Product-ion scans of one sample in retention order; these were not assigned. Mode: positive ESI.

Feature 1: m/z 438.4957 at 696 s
436.2240 60
435.3375 61
412.8255 71
404.3545 72
377.2002 69
372.1659 92
371.8243 60
371.1669 100
368.9940 59
311.6949 60
304.1456 61
301.7903 60
301.1726 65
280.1646 72
219.9015 79
186.2313 76
142.0838 59
129.0953 72

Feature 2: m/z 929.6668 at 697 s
929.6690 3
926.5577 3
766.5167 3
723.5439 3
623.4003 3
496.5738 5
495.5688 11
494.5643 27
485.3409 5
484.3477 25
483.3446 78
481.7830 3
481.5526 5
471.3384 7
470.3306 30
469.3284 100
465.4226 3
226.9551 5

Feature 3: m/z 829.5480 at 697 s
827.6993 64
827.5313 70
825.6907 49
788.9640 48
783.4847 53
764.5658 71
762.5551 48
760.5175 78
698.4847 54
697.4787 100
624.8569 46
556.8645 46
551.5026 46
483.3407 44
469.3504 53
321.1350 52
226.9547 45
142.9366 45

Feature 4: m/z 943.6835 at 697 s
941.7231 4
941.6362 4
812.4648 3
616.9235 4
522.5892 5
508.5769 4
499.3149 3
498.9314 4
496.5689 12
495.5682 28
494.5653 88
485.3531 10
484.3481 16
483.3452 100
480.5470 4
438.5144 4
362.9171 4
226.9503 8

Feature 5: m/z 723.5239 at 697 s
721.4756 51
719.8289 34
719.5643 37
717.4413 27
686.4365 40
685.4313 100
683.4067 32
660.4465 29
660.4277 29
652.4234 25
469.3335 25
430.9104 28
419.9151 27
333.2321 31
277.1783 54
263.1213 26
231.1005 29
136.0370 29

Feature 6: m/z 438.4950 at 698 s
436.3439 45
436.3044 87
419.4626 49
406.2133 47
372.1681 100
371.1571 72
315.0978 40
309.9197 47
302.1811 40
301.1338 53
299.8885 43
242.2845 42
214.2519 71
210.2368 50
200.2116 50
198.9437 48
171.1365 41
168.0424 53

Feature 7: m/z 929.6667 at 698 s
927.5992 4
925.6180 3
725.5536 4
523.5968 4
495.5664 12
494.5652 33
486.3450 4
485.3506 12
485.2947 5
484.3491 31
483.3441 100
481.3916 4
471.3335 7
470.3294 31
469.3287 66
437.2661 3
329.1749 7
226.9509 6

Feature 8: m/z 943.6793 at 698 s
943.6789 7
939.6956 4
812.4584 4
522.5974 7
508.5773 5
499.3194 4
496.5753 5
495.5687 32
494.5659 58
485.3559 5
485.2923 4
484.3481 28
483.3452 100
480.5488 4
455.3038 4
362.9261 5
343.1800 5
226.9523 6

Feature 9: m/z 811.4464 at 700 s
809.5323 26
807.6863 18
749.4946 18
698.4653 18
668.3162 18
621.5334 18
585.2630 22
584.2605 21
583.2502 100
555.2157 76
345.0426 23
301.2028 20
292.9202 18
271.9848 18
270.9832 32
230.9872 19
226.9508 28
194.8364 18

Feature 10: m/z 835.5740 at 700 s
833.5857 34
786.3110 16
704.4366 17
702.8707 24
695.4709 16
641.0168 18
635.9735 17
566.8856 25
541.3295 16
515.3418 20
483.3511 16
427.3240 15
362.9305 27
357.1378 17
257.1268 15
226.9500 100
195.1476 15
158.9661 25

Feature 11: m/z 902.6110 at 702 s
900.1473 23
770.8539 49
702.8428 26
634.8803 38
494.5587 23
484.3506 31
483.3491 56
470.3306 73
469.3283 100
456.3139 48
455.3092 69
442.2997 28
441.2971 90
439.5112 41
438.4987 23
430.9081 45
362.9279 73
226.9497 36

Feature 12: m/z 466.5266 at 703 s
464.5200 45
464.3711 42
464.3090 83
463.5010 87
463.2779 100
462.3493 42
455.5158 43
391.3910 44
381.1640 39
380.3524 43
357.1414 42
355.0910 50
332.8506 43
294.2498 42
279.8647 42
226.9476 43
197.9708 43
158.9618 78

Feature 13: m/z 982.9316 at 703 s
843.3898 5
812.8973 6
811.4551 6
541.3756 7
536.5664 6
524.6125 9
523.6012 42
522.5950 100
513.4238 5
483.3430 11
471.3655 5
470.3311 10
469.3348 9
448.9102 6
294.9294 6
263.1311 5
231.1366 6
226.9508 6

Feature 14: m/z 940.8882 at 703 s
938.6342 5
846.1197 6
811.4475 6
556.2369 5
523.5961 6
522.5945 9
498.3658 5
496.5704 15
495.5707 36
494.5627 89
484.3454 32
483.3447 100
481.3197 7
480.5429 7
478.4283 7
477.4179 8
359.1674 6
226.9523 14

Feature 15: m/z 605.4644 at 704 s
603.4489 100
602.5367 41
602.4440 60
508.5354 61
470.3609 34
469.3306 53
408.2691 35
407.1922 30
400.2631 31
355.0685 32
336.9255 37
325.2272 35
302.2119 32
284.2930 37
273.6939 33
244.1700 30
226.9534 33
175.1372 29

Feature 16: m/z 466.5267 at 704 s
464.5187 100
464.2849 94
463.7802 66
463.5073 70
463.2684 59
433.3134 52
432.2495 45
423.3347 74
406.6543 51
362.9203 61
329.1650 44
315.1718 54
243.2815 40
242.2769 47
242.2459 44
226.9492 33
198.1865 68

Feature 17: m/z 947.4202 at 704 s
947.4337 33
943.6785 13
901.4363 18
813.4688 18
812.4607 31
811.4590 100
583.2538 11
555.2142 12
494.5744 11
486.3051 10
485.3560 18
484.3475 48
483.3440 84
441.2997 12
439.5143 11
430.9348 10
404.9547 10
265.0070 9

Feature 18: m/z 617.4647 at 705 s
615.9539 33
615.5670 34
615.4261 97
615.3393 83
614.8782 42
614.5156 35
601.4710 35
598.8096 28
491.3689 29
483.3398 95
479.1231 29
476.0558 27
469.3240 33
361.2369 100
295.2096 30
221.1779 30
173.0812 39
158.9618 35

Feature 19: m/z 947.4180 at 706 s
943.6095 11
902.4443 11
901.4240 15
879.4584 21
814.4632 18
813.4584 13
812.4645 33
811.4598 100
676.4653 11
585.2623 12
498.8963 12
496.5607 10
494.5620 12
484.3449 40
483.3432 78
441.3011 16
439.4984 10
158.9668 11

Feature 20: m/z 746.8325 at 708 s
746.8433 2
711.3794 11
710.3820 33
709.3792 100
693.3475 7
653.3223 2

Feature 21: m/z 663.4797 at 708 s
661.5429 70
661.4929 58
661.4444 61
660.4755 35
660.4247 64
645.4767 31
577.4587 45
576.4556 92
540.5978 35
439.2264 36
430.9062 47
421.2661 100
403.2499 35
388.8434 38
362.9313 32
226.9517 70
214.1643 33
136.1111 31

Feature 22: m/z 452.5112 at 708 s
450.4308 61
450.3696 70
450.1885 70
450.0998 67
437.2323 61
413.2533 74
341.8597 100
336.8450 72
243.2876 82
242.2799 70
228.2684 61

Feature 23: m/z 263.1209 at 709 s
263.1248 76
261.1949 4
261.1725 4
261.1308 100
253.0490 4
239.8576 4
230.7525 4
217.0570 4
206.1565 3
202.1334 5
198.0407 4
180.9867 8
116.9184 4
101.9394 4
52.9424 4

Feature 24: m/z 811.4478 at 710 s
809.5242 7
809.4321 13
680.4374 6
676.4501 6
585.2440 9
584.2548 32
583.2508 100
557.2363 8
556.2260 17
555.2217 46
382.3073 5
362.9231 6
351.7466 5
329.0257 6
302.2087 10
274.1933 6
270.9841 15
146.1168 8

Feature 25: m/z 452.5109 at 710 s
452.5169 100
450.2522 5
414.2882 5
403.1949 6
385.1825 8
372.8419 6
371.1646 8
370.8810 6
315.1685 7
172.1376 7

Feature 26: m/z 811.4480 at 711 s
809.5345 13
807.5436 10
674.4462 9
585.2545 19
584.2532 41
583.2500 100
557.2145 15
556.2239 40
556.1381 8
555.2227 67
430.9122 11
329.0541 9
301.2174 9
270.9831 13
263.1411 9
226.9476 10
158.0874 8
146.1215 8

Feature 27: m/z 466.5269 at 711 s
464.5208 91
464.2123 61
464.1807 58
463.3320 71
447.2672 59
424.9821 71
397.2192 67
341.0728 65
328.1836 58
322.0267 59
315.2847 58
292.2970 78
271.3155 59
270.3153 100
242.2892 68
217.1069 75
156.0697 71
144.1428 61

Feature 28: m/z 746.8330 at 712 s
744.8321 2
711.3786 11
710.3823 33
709.3810 100
694.3530 2
693.3469 3
653.3135 3

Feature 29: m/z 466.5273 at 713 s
466.5340 100
464.8205 3
464.5044 3
463.7799 3
463.4658 2
463.3716 2
461.7324 2
437.4688 3
423.2070 2
406.1039 2
375.0997 2
344.1921 2
302.8863 2
244.1275 2
242.2845 4
208.0634 3
207.8941 2
170.1041 2

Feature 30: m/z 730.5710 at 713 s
730.5753 70
728.5146 60
728.0053 54
727.5014 35
712.5667 19
686.4432 15
685.4340 22
664.4481 27
662.4294 38
556.5605 19
555.5524 71
554.5491 100
538.5447 17
537.5409 54
536.5389 95
298.3105 46
280.2992 35
256.2628 25

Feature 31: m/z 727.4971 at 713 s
727.5046 62
725.5603 12
725.5283 10
724.5314 12
723.4927 13
712.5731 10
686.4362 40
685.4351 47
663.4312 10
662.4343 17
555.5532 20
554.5487 66
537.5428 24
536.5416 100
533.3436 9
316.3212 14
298.3097 55
256.2613 22

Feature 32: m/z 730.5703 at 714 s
730.5811 68
729.0023 11
728.5016 24
728.0143 62
727.5066 55
686.4367 14
685.4318 14
665.4559 15
664.4510 25
662.4419 18
659.5233 11
555.5563 26
554.5509 85
537.5374 35
536.5400 100
518.5296 19
298.3083 70
256.2600 32

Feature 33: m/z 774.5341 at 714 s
774.5447 100
772.8537 8
771.6155 6
771.5525 5
771.4982 7
771.4581 8
756.5272 6
714.5271 5
637.4098 5
566.8972 6
522.5990 10
498.9018 6
495.5822 5
473.0711 8
362.9325 8
345.1598 5
160.9842 7
159.0041 5

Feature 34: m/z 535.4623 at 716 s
535.4688 100
533.8356 2
533.4691 1
533.4051 1
533.3372 2
532.5273 1
532.3474 1
518.9145 1
497.3576 6
494.5214 1
492.5539 1
456.3806 1
455.3248 1
318.8089 1
310.3351 1
269.3023 1
255.0810 1
164.1179 1

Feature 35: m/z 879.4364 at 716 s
879.4488 84
877.4139 7
876.6464 7
814.4707 7
813.4672 22
812.4635 48
811.9804 7
811.4581 100
584.2452 13
583.2520 22
557.2275 9
556.2357 13
555.2195 14
522.6200 6
494.5636 8
329.0227 6
226.9574 8
198.0847 6

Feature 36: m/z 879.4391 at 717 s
879.4485 80
877.5526 5
877.4125 4
876.6514 4
861.5587 3
813.4600 19
812.4609 54
811.5515 5
811.4604 100
676.4460 4
584.2477 4
583.2480 14
556.2403 3
555.2238 15
494.5672 4
474.3224 3
439.2627 3
286.2541 4

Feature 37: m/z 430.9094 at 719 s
429.3195 13
429.2481 11
429.1942 5
428.2757 8
414.2387 8
392.7437 8
385.3570 9
385.1695 11
362.9272 25
361.1060 9
310.6950 8
294.9377 8
257.1919 9
228.9620 9
227.9547 9
226.9512 100
158.9641 19
127.1460 10

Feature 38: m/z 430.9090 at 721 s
429.3718 8
429.3118 17
428.3021 19
428.2098 9
362.1656 9
288.9469 9
227.9503 9
226.9507 100
158.9640 23
135.0282 8

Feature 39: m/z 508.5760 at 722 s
508.5802 100
506.5688 3
506.3519 1
471.7940 1
469.3296 2
466.3938 1
441.2919 1
371.1645 1
322.8605 2
284.2928 1
270.3113 1
258.2811 1
254.2895 1
254.2609 1
242.2441 1
229.2148 1
226.9466 1
149.1345 1

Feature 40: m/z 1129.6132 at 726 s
1129.6188 9
1127.7749 8
1127.6619 13
1126.6707 10
1125.6740 10
1091.6648 8
1088.6991 9
1059.6740 9
1055.6454 9
1051.7211 10
1019.7137 11
983.7192 9
857.5802 9
685.4290 12
468.5365 28
467.5348 37
466.5326 100
141.0503 9

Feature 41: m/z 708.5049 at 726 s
708.5095 62
705.4797 9
667.3488 8
665.4510 13
664.4535 19
663.4521 74
638.4199 8
608.3969 10
607.3968 13
552.3335 14
551.3278 55
497.2710 8
496.2753 23
495.5738 9
495.2664 100
440.2093 15
439.2025 32
383.1401 12

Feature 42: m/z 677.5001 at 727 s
677.5060 100
675.4702 9
674.4385 11
664.4522 16
663.4562 61
608.5203 9
608.3981 8
607.3967 21
591.4843 7
590.4744 13
551.3259 21
496.2680 15
495.2658 48
441.2079 7
440.2095 11
439.2039 34
436.2870 10
435.2832 16

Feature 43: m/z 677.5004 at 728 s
677.5072 100
675.4731 10
664.6065 6
664.4532 22
663.4523 60
659.5093 9
607.3915 9
591.4828 19
590.4737 35
573.4807 7
552.3344 11
551.3251 13
496.2686 21
495.2656 48
439.2036 12
435.2832 29
383.1355 7
226.9512 6

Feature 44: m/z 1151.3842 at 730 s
1147.7789 11
969.4112 10
902.4413 10
901.4088 9
881.4893 8
833.4346 12
812.4623 10
811.4603 51
685.4235 13
677.4578 8
495.5681 32
494.5631 100
492.5440 9
491.4127 8
487.4476 9
227.1288 10
165.1260 9
161.1358 9

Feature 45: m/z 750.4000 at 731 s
748.6160 24
748.5293 14
747.8431 32
747.5360 12
746.8453 34
744.5070 11
712.4537 11
712.3828 32
711.3759 68
710.3775 41
709.3826 88
693.3583 12
686.4378 23
685.5274 10
685.4337 100
662.4441 11
494.5716 13
466.5285 10

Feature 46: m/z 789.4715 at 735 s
789.4786 100
787.6168 14
786.2770 12
725.5128 14
719.4624 12
658.4438 19
564.4686 32
563.4631 50
523.3922 15
466.5357 16
353.2678 12
325.2284 14
312.0016 11
301.1072 11
275.2546 12
243.9413 12
226.9571 11
123.0950 15

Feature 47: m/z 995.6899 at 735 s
995.7001 100
993.8857 9
993.7629 9
992.7714 12
991.7629 10
855.5107 8
705.4614 8
690.4786 10
658.4273 10
573.8617 9
511.4066 10
502.9457 8
494.5685 11
466.5529 12
430.9072 14
362.9309 10
226.9487 18
158.9607 14

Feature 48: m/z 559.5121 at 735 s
559.5151 100
557.0842 7
556.5364 6
556.4633 6
538.5187 7
521.3547 7
519.3392 7
511.7711 5
491.1582 8
466.8925 6
463.7804 5
434.3091 7
409.0787 5
360.1913 7
333.2440 6
284.9053 6
282.2847 7
226.9489 7

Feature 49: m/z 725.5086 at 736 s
725.5153 7
688.4398 3
687.4383 11
686.4358 56
685.4345 100
658.4468 3
589.4981 2
588.4988 3
497.3036 2
467.5350 3

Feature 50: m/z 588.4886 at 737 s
588.4963 100
585.4148 5
584.8881 5
567.5444 6
556.8435 5
553.3865 6
516.6539 4
457.3026 4
456.8336 4
451.3729 4
449.3712 5
432.9254 4
372.1631 4
362.9159 4
305.1680 4
296.1419 4
284.2643 4
195.1017 5

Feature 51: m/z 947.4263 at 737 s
947.4360 27
902.4231 16
881.4454 13
879.4480 16
814.4683 14
813.4800 27
812.4624 97
811.4559 100
555.2227 15
530.5553 13
523.5916 11
508.6059 11
467.5358 19
466.5326 66
274.9775 12
265.9585 12
226.9521 13
218.2270 13

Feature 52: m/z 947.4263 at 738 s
947.4362 69
945.5912 13
903.4119 11
901.4199 23
879.4476 20
814.4615 16
813.4702 37
811.4618 100
608.4186 12
570.3029 11
467.5356 28
466.5331 54
466.4981 17
430.9135 13
362.9300 11
226.9501 20
215.1283 10
189.9774 11

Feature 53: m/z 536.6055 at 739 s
536.6089 100
534.6003 15
534.4677 10
534.3901 22
534.2569 11
519.5173 9
501.8318 10
395.7276 10
371.1701 9
338.3425 12
301.1839 10
268.2713 11
265.9557 18
264.2611 9
263.1237 10
253.2694 10
142.0664 11
116.0845 10

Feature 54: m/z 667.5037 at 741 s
667.5109 100
665.5011 5
665.4332 10
664.9503 3
664.4558 9
664.4132 4
663.4661 3
623.4064 3
610.0887 3
552.3458 4
498.9164 3
430.9127 3
362.9290 9
283.2685 3
226.9514 9
159.9728 3
158.9634 5
142.9416 5

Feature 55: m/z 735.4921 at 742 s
733.8372 13
733.5518 17
732.8293 9
731.4623 9
669.5193 10
668.5160 54
667.6057 11
667.5101 100
667.4359 9
665.4329 13
566.8724 9
556.5535 13
508.5903 10
498.9040 14
494.5638 23
430.9114 16
362.9364 13
226.9527 14

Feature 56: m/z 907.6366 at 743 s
907.6469 100
905.6521 7
904.5688 9
840.4868 10
839.4918 8
775.4856 7
770.8777 7
770.8263 7
703.8616 8
634.8783 13
631.2485 11
566.8768 7
498.8973 7
430.9052 7
362.9335 10
311.2927 7
226.9498 21
158.9644 8

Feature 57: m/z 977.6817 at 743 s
977.6890 100
975.7397 10
975.4766 11
840.4965 16
839.4924 13
775.4894 25
770.8434 9
702.8721 9
637.4075 11
634.8774 11
566.8881 17
430.9130 14
362.9342 14
345.0160 9
324.3219 9
315.2258 9
226.9501 52
158.9652 8

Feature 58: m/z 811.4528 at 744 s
811.4603 100
809.7430 3
809.5649 4
808.7672 3
808.5607 3
743.3768 3
622.3581 3
584.2560 4
583.2504 15
556.2260 5
555.2225 9
498.8890 3
395.1731 2
362.9212 3
243.0783 3
226.9486 5
147.1213 4
146.1171 17

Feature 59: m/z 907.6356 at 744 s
907.6469 100
905.7700 5
903.6830 4
840.4875 7
839.4786 11
837.4854 6
775.4846 5
770.8540 5
702.8646 7
634.8706 11
631.2498 5
498.8961 5
494.5871 9
466.5255 5
430.9074 9
362.9230 8
283.2756 6
226.9508 23

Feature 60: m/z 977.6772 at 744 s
977.6888 100
974.5518 8
840.4917 13
838.8503 7
811.4572 7
776.4973 10
774.5545 8
702.8641 12
634.8823 9
634.4569 7
467.5397 8
466.5296 7
430.9112 14
362.9263 11
309.2781 8
294.9446 7
226.9544 18
158.9634 10

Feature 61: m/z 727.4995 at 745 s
727.5004 13
725.7716 3
725.6769 3
725.5189 6
723.5118 4
687.4396 10
686.4343 41
685.4342 100
679.7861 3
659.4479 7
658.4509 3
655.4976 3
577.4241 3
536.5341 3
401.1928 3
308.1545 3
226.9496 4
216.9205 3

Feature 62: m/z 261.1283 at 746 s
261.1315 100
259.1226 6
259.0944 6
255.2841 7
231.0838 5
218.0860 6
183.1067 5

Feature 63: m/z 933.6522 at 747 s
933.6591 100
932.1462 14
931.6420 12
864.6235 7
864.4916 9
793.6259 6
788.6389 7
779.8787 6
770.8264 10
644.9526 6
634.8685 8
602.5236 7
455.3157 7
272.2682 7
247.1749 6
227.7680 6
226.9550 21
158.9632 6

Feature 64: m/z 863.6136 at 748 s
863.6203 100
861.6910 3
861.5790 3
860.6951 3
860.5434 4
727.4441 3
592.8404 2
579.6390 3
566.8774 3
495.5666 3
485.1040 3
441.3079 4
362.9215 4
343.2493 3
294.9579 3
242.9228 3
226.9509 9
203.1602 2

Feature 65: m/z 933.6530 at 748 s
933.6625 100
931.6418 5
929.7717 4
802.4625 4
702.8607 8
685.4362 4
681.4045 4
659.4456 5
634.8679 5
576.4336 4
556.7911 4
466.5363 6
430.9204 4
362.9308 6
312.0963 4
309.2762 5
309.1223 4
226.9512 4

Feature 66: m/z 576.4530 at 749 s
576.4605 100
574.4357 13
573.8470 8
573.4603 9
573.3856 7
560.9072 8
372.1588 9
371.1568 11
352.3204 7
348.2481 8
315.0280 10
305.6927 7
305.0146 8
270.9858 8
270.2329 7
226.9550 9
211.2489 7
196.0643 7

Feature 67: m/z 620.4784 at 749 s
620.4833 100
618.5535 21
618.4530 14
618.4089 13
583.4829 15
581.4719 17
574.5718 13
490.1177 14
438.2785 17
395.0933 16
380.1887 22
379.1852 27
378.2561 33
353.0363 14
340.3535 20
226.9487 16
215.1393 14
126.9418 13

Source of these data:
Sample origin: Cyanobacteria
Mass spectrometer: maXis
Preparation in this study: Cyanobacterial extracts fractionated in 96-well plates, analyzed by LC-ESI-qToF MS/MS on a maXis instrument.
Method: LC-ESI-qToF MS/MS, maXis
Data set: Cyanobacteria
